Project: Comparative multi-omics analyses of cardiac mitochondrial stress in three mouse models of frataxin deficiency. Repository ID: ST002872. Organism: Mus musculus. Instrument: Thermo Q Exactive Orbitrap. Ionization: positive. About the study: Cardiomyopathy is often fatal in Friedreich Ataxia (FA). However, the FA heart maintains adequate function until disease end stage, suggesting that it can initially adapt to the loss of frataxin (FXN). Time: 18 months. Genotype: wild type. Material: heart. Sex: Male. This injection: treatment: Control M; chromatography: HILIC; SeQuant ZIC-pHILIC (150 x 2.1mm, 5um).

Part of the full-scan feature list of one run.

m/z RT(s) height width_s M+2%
405.155 145 3.6e4 13 -
181.097 145 3.4e4 10 -
160.112 145 3.3e4 6 -
207.149 146 3.7e5 13 -
322.056 146 2.5e5 11 -
468.308 146 1.9e5 18 -
178.123 146 1.4e5 15 -
368.280 146 1.1e5 18 -
412.254 146 9.8e4 10 -
172.133 146 5.7e4 25 -
534.317 146 5.3e4 22 -
384.222 147 1.6e5 11 -
262.111 147 5.6e4 8 -
442.352 147 4.7e4 20 -
180.065 147 3.2e4 166 -
367.196 149 8.6e4 11 -
187.144 149 8.4e4 10 -
199.108 149 5.9e4 17 -
265.180 149 4.7e4 15 -
179.128 149 4.3e4 6 -
312.362 149 3.5e4 17 -
356.279 149 3.4e4 15 -
146.060 149 3.1e4 35 -
454.293 150 3.8e5 20 -
162.091 150 3.4e5 10 -
305.157 150 2.6e5 10 -
209.138 150 8.4e4 9 -
603.299 150 7.1e4 30 -
195.088 150 6.3e4 24 -
462.291 150 6.2e4 10 -
536.335 150 6.1e4 22 -
321.131 150 6.0e4 10 -
478.294 150 6.0e4 20 -
199.144 150 5.4e4 19 -
208.153 150 4.0e4 9 -
240.232 150 3.4e4 17 -
600.327 150 3.4e4 10 -
510.319 150 3.4e4 17 -
369.283 150 3.1e4 6 -
348.326 151 2.2e5 28 -
344.279 151 2.1e5 18 -
418.264 151 8.5e4 13 -
414.322 151 5.3e4 23 -
316.158 151 5.3e4 8 -
416.337 151 5.2e4 18 -
196.097 151 3.5e4 15 -
104.107 152 4.1e5 45 -
323.170 152 5.5e4 10 -
284.972 152 3.6e4 30 -
258.116 152 3.5e4 8 -
190.144 152 3.4e4 6 -
186.112 154 1.1e5 17 -
246.243 154 8.3e4 17 -
260.095 154 7.9e4 9 -
343.295 154 7.0e4 17 -
266.186 154 3.9e4 10 -
261.131 155 3.4e5 10 -
512.335 155 7.7e4 23 -
368.228 155 7.6e4 9 -
277.105 155 5.8e4 8 -
340.197 155 4.7e4 10 -
272.131 155 4.4e4 9 -
651.400 155 3.5e4 9 -
158.165 155 3.4e4 37 -
148.076 155 3.3e4 10 -
174.091 155 3.3e4 15 -
164.107 156 1.4e5 14 -
284.331 156 1.4e5 32 -
129.102 156 1.4e5 41 -
173.129 156 6.3e4 12 -
412.306 156 4.8e4 22 -
298.147 156 4.5e4 14 -
146.096 156 3.9e4 8 -
214.141 156 3.0e4 5 -
320.295 157 2.5e5 23 -
342.264 157 1.7e5 15 -
234.206 157 1.5e5 10 -
174.149 157 1.3e5 12 -
374.238 157 9.7e4 12 -
160.097 157 8.9e4 13 -
153.139 157 6.6e4 23 -
550.341 157 4.2e4 27 -
357.212 157 3.2e4 5 -
233.128 159 9.6e4 12 -
294.191 159 8.0e4 9 -
230.102 160 4.3e4 10 -
219.084 160 3.8e4 6 -
382.259 160 3.5e4 16 -
306.279 160 3.3e4 23 -
331.205 161 1.5e5 13 -
552.330 161 9.3e4 21 -
182.129 161 6.9e4 13 -
144.048 161 4.7e4 9 -
115.123 161 4.3e4 89 -
233.078 163 4.9e4 9 -
180.102 163 4.2e4 22 -
340.248 163 3.5e4 16 -
558.248 163 3.2e4 25 -
133.086 163 3.2e4 9 -
526.314 163 3.1e4 26 -
